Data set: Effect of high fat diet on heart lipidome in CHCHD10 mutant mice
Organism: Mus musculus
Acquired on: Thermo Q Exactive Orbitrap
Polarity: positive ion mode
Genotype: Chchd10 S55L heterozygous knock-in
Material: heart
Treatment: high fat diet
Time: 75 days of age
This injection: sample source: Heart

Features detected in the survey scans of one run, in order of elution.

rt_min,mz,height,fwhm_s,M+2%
25.47,948.9311,1.2e6,7,25
25.47,991.8643,1.2e6,11,-
25.47,1044.9867,7.0e5,10,31
25.47,1030.9718,3.9e5,13,-
25.49,565.5549,5.7e6,10,11
25.49,992.9035,2.5e6,11,-
25.49,965.8484,2.1e6,10,-
25.49,537.5227,9.0e5,8,-
25.49,593.5849,8.8e5,13,-
25.49,821.7934,8.5e5,8,17
25.49,388.3419,6.1e5,182,-
25.49,997.8528,4.5e5,8,-
25.49,922.9153,4.5e5,7,-
25.49,1070.9993,3.3e5,11,41
25.49,981.8248,3.3e5,8,-
25.49,954.7680,3.2e5,7,-
25.51,939.8317,2.3e6,8,18
25.51,843.7766,1.8e6,8,23
25.51,1018.9717,8.6e5,8,25
25.51,1004.9548,6.1e5,10,29
25.51,916.8293,2.8e5,11,-
25.53,810.5997,5.6e6,5,20
25.53,834.5999,3.9e6,5,27
25.53,788.6144,2.6e6,5,14
25.53,758.5690,2.0e6,5,-
25.53,760.5837,1.9e6,5,-
25.53,806.5683,1.9e6,5,-
25.53,782.5685,1.8e6,5,-
25.53,792.5527,1.6e6,5,-
25.53,784.5838,1.5e6,5,-
25.53,1020.9286,9.4e5,17,-
25.53,808.5825,8.8e5,5,-
25.53,748.5271,8.2e5,6,-
25.53,769.5569,7.8e5,5,-
25.53,734.5686,6.1e5,6,-
25.53,776.5579,4.1e5,12,-
25.53,745.5570,3.8e5,13,-
25.53,774.5411,3.7e5,16,-
25.53,955.8067,3.2e5,7,-
25.53,832.5828,2.9e5,4,-
25.53,752.5608,2.8e5,10,-
25.55,968.8987,3.9e6,15,-
25.55,913.8152,9.2e5,7,22
25.55,973.8534,6.7e5,12,-
25.55,992.9544,3.8e5,7,-
25.55,550.6287,3.3e5,144,-
25.57,994.9137,2.3e6,15,-
25.57,999.8675,3.3e5,16,-
25.59,943.8867,2.8e6,21,-
25.59,1038.9380,7.9e5,13,-
25.59,947.8369,7.7e5,22,-
25.59,918.8437,3.1e5,9,-
25.61,1000.9239,7.7e5,12,-
25.61,878.8522,2.9e5,9,-
25.63,974.9082,2.3e6,11,-
25.63,1178.0970,3.2e5,9,50
25.65,948.8928,2.1e6,12,-
25.65,923.8817,5.5e5,15,-
25.69,860.8424,4.4e5,11,-
25.71,970.9142,3.0e6,10,23
25.71,645.6174,8.5e5,10,-
25.71,975.8680,5.2e5,10,26
25.71,671.6332,2.9e5,9,-
25.74,944.8994,5.4e6,10,23
25.74,923.8391,1.6e6,10,25
25.74,949.8539,1.0e6,10,25
25.74,834.8265,4.8e5,10,-
25.74,901.8568,3.7e5,9,-
25.74,647.6329,3.7e5,9,-
25.74,1040.9502,3.2e5,20,-
25.76,619.6020,1.9e6,9,15
25.76,1014.9393,1.7e6,12,30
25.76,1002.9800,4.0e5,9,-
25.78,897.8235,2.2e6,9,21
25.78,993.8806,6.7e5,10,-
25.78,976.9626,5.6e5,9,-
25.78,875.8419,5.3e5,9,18
25.78,515.4252,3.9e5,128,-
25.78,664.9459,3.7e5,140,-
25.78,913.7971,2.9e5,9,-
25.80,988.9250,5.5e6,10,29
25.82,962.9093,4.9e6,10,25
25.82,866.8532,4.4e6,9,20
25.82,593.5865,2.2e6,10,11
25.82,565.5548,8.4e5,10,8
25.82,1022.9461,6.7e5,14,-
25.82,967.8643,6.3e5,9,-
25.82,849.8272,3.7e5,7,-
25.84,871.8082,1.4e6,9,17
25.86,996.9310,1.5e6,11,-
25.86,937.8974,1.3e6,10,14
25.86,1001.8852,3.2e5,11,24
25.92,950.9098,5.8e5,15,24
25.94,1002.9407,5.2e5,11,-
25.98,976.9252,6.4e5,14,28
26.00,998.9424,3.7e5,20,-
26.02,972.9318,2.1e6,11,28
26.02,673.6494,5.3e5,10,21
26.04,977.8862,4.2e5,12,29
26.06,946.9162,4.1e6,10,25
26.06,951.8712,9.4e5,10,25
26.06,862.8587,3.7e5,12,-
26.06,1042.9702,3.4e5,12,-
26.08,647.6338,8.9e5,10,16
26.10,920.9004,3.9e6,9,22
26.10,925.8552,1.2e6,9,19
26.10,1016.9556,8.1e5,11,29
26.15,990.9409,1.4e6,9,26
26.15,621.6183,6.7e5,9,11
26.15,529.4401,3.2e5,133,-
26.17,894.8853,1.8e6,9,20
26.17,899.8403,5.5e5,9,19
26.17,965.9294,4.2e5,16,12
26.17,593.5870,4.0e5,7,-
26.17,1024.9635,3.0e5,11,37
26.38,810.6011,1.5e6,5,23
26.38,834.6011,1.0e6,5,26
26.38,806.5697,5.8e5,5,-
26.38,782.5711,5.5e5,5,-
26.38,758.5703,5.4e5,5,-
26.38,760.5852,5.3e5,5,20
26.38,784.5851,3.9e5,6,-
26.38,808.5837,3.6e5,5,-
26.40,974.9486,8.0e5,10,26
26.40,890.8906,2.9e5,13,15
26.46,948.9325,1.1e6,9,25
26.48,953.8871,3.3e5,9,22
26.54,922.9169,3.9e5,10,22
26.77,1125.0530,5.1e5,11,33
27.17,1127.0690,3.5e5,11,36
27.17,1153.0845,2.9e5,11,39
27.36,365.1057,3.4e5,12,-
27.38,786.6007,5.2e6,5,-
27.38,810.6003,3.6e6,5,24
27.38,788.6153,3.0e6,5,-
27.38,834.6003,2.4e6,5,-
27.38,902.8165,2.2e6,5,-
27.38,876.8010,2.1e6,5,-
27.38,874.7856,1.6e6,5,-
27.38,900.8011,1.6e6,5,-
27.38,806.5693,1.4e6,5,-
27.38,760.5849,1.3e6,5,20
27.38,758.5697,1.3e6,5,-
27.38,768.5542,1.2e6,5,-
27.38,782.5696,1.2e6,5,-
27.38,792.5541,1.0e6,5,-
27.38,808.5830,9.8e5,5,-
27.38,784.5846,8.8e5,5,-
27.38,744.5542,6.0e5,5,-
27.38,898.7863,6.0e5,5,-
27.38,553.3903,5.2e5,79,-
27.38,872.7700,5.2e5,5,-
27.38,748.5276,4.8e5,5,-
27.38,832.5833,4.1e5,4,-
27.38,734.5699,3.7e5,4,-
27.38,776.5582,3.4e5,5,-
27.38,855.7408,3.1e5,6,-
27.38,766.5368,3.1e5,5,-
27.38,929.8330,3.0e5,5,-
27.38,927.8171,2.9e5,6,-
27.40,881.7569,7.2e5,6,-
27.40,907.7719,7.0e5,6,-
27.40,880.7469,3.2e5,6,-
27.40,447.9040,2.8e5,10,-
27.42,393.2975,6.0e5,13,-
27.42,566.8890,5.7e5,7,-
27.42,702.8638,5.2e5,7,-
27.42,634.8764,4.6e5,6,-
27.42,770.8514,3.8e5,7,-
27.44,430.9137,8.1e5,9,-
27.44,362.9261,5.8e5,10,-
27.44,498.9013,5.6e5,7,-
27.44,497.4797,5.0e5,9,-
27.44,331.9886,4.7e5,7,-
27.44,395.4107,3.8e5,9,-
27.44,838.8389,3.3e5,7,-
27.48,409.2710,3.7e5,11,-
27.48,608.8767,3.3e5,9,-
27.50,932.3087,7.5e5,12,-
27.50,1118.8897,4.3e5,9,-
27.50,776.5915,4.2e5,11,-
27.50,935.3074,2.9e5,13,-
27.52,768.5524,3.9e6,6,16
27.52,876.7990,3.4e6,7,-
27.52,902.8144,3.4e6,7,-
27.52,900.7992,3.0e6,7,-
27.52,874.7839,3.0e6,7,-
27.52,744.5529,2.4e6,6,23
27.52,814.6296,1.9e6,6,24
27.52,838.6283,1.5e6,6,9
27.52,850.7834,1.4e6,7,19
27.52,599.5025,1.2e6,7,-
27.52,895.7135,1.2e6,7,-
27.52,921.7292,1.1e6,7,-
27.52,923.7440,1.1e6,7,-
27.52,897.7293,1.1e6,9,39
27.52,898.7840,1.1e6,7,-
27.52,759.6342,1.1e6,6,-
27.52,776.5571,1.0e6,6,-
27.52,872.7683,1.0e6,7,-
27.52,787.6661,9.9e5,7,-
27.52,813.6856,8.3e5,6,-
27.52,856.5791,6.4e5,6,56
27.52,1164.3829,6.3e5,12,-
27.52,816.5737,6.2e5,5,-
27.52,925.7569,6.0e5,9,-
27.52,930.8464,5.8e5,7,-
27.52,752.5575,5.7e5,5,-
27.52,879.7407,5.6e5,7,-
27.52,932.5086,5.5e5,11,-
27.52,812.6541,5.2e5,7,-
27.52,824.5511,5.2e5,5,-
27.52,601.5179,5.1e5,6,-
27.52,905.7565,5.1e5,7,-
27.52,871.7127,5.0e5,7,32
27.52,926.8139,4.9e5,6,-
27.52,848.5532,4.8e5,4,-
27.52,869.6981,4.4e5,9,-
27.52,1121.3176,4.3e5,9,-
27.52,744.5882,4.0e5,5,-
27.52,919.7138,3.9e5,10,-
27.52,931.5061,3.8e5,12,-
27.52,822.7523,3.7e5,6,-
27.52,785.6498,3.7e5,5,-
27.52,798.5357,3.4e5,4,-
27.52,893.6986,3.3e5,7,-
27.52,1121.4607,3.3e5,9,-
27.52,801.6824,3.2e5,5,-
27.52,1121.0326,3.2e5,10,-
27.52,826.5611,3.1e5,5,-
27.52,1164.1332,3.1e5,10,-
27.52,1116.4630,2.8e5,6,-
27.54,808.5818,5.9e6,6,-
27.54,792.5519,3.6e6,5,-
27.54,734.5680,3.3e6,5,10
27.54,832.5818,1.6e6,7,-
27.54,764.5210,1.5e6,5,-
27.54,748.5263,1.5e6,5,-
27.54,731.6048,1.4e6,5,9
27.54,627.5339,1.3e6,5,11
27.54,848.7682,1.3e6,7,-
27.54,790.5363,1.3e6,5,-
27.54,790.5726,1.1e6,6,-
27.54,792.5876,1.1e6,5,-
27.54,766.5728,1.1e6,5,-
27.54,766.5357,1.1e6,5,-
27.54,931.9082,9.2e5,12,-
27.54,780.5504,8.4e5,5,-
27.54,753.6126,8.0e5,5,-
27.54,931.7075,7.9e5,12,-
27.54,887.5630,7.1e5,5,-
27.54,776.7581,6.3e5,10,-
27.54,774.5401,6.3e5,5,-
27.54,935.1064,6.0e5,10,-
27.54,577.5181,5.4e5,5,-
27.54,815.6956,5.4e5,7,-
27.54,928.8301,5.2e5,7,-
27.54,740.5213,5.1e5,5,-
27.54,742.5362,5.0e5,5,-
27.54,934.9072,4.8e5,6,-
27.54,846.7521,4.7e5,6,-
27.54,796.5817,4.6e5,5,-
27.54,802.5936,4.5e5,5,-
27.54,772.5838,4.3e5,5,-
27.54,800.5779,4.2e5,5,-
27.54,603.5339,4.1e5,6,-
27.54,729.5894,4.0e5,5,-
27.54,1116.6040,3.7e5,9,-
27.54,757.6199,3.6e5,5,-
27.54,924.7992,3.5e5,7,-
27.54,1168.3795,3.5e5,10,-
27.54,779.0885,3.4e5,5,-
27.54,716.5212,3.3e5,6,-
27.54,724.5260,3.3e5,5,-
27.54,812.5435,3.3e5,6,-
27.54,934.7057,3.1e5,5,-
27.54,896.7681,3.1e5,7,-
27.54,840.5736,3.0e5,6,-
27.54,742.5730,2.9e5,5,-
27.54,829.7958,2.9e5,5,-
27.54,842.5885,2.9e5,5,-
27.54,872.5582,2.8e5,5,-
27.54,1168.6329,2.7e5,12,44
27.56,703.5735,1.7e6,5,11
27.56,904.5889,1.6e6,5,21
27.56,932.1082,1.1e6,11,-
27.56,830.5671,9.5e5,5,-
27.56,836.5454,6.0e5,6,-
27.56,804.5507,4.3e5,6,-
27.56,1119.0324,3.8e5,10,-
27.56,779.2571,3.2e5,10,-
27.56,756.5509,3.1e5,6,-
27.56,636.5549,3.1e5,6,-
27.56,638.5706,3.0e5,6,-
27.56,838.5578,3.0e5,5,-
27.56,1118.7461,3.0e5,11,-
27.56,732.5538,2.9e5,5,-
27.56,828.5473,2.8e5,6,-
27.56,513.5363,2.8e5,5,-
27.58,524.3711,4.6e5,11,-
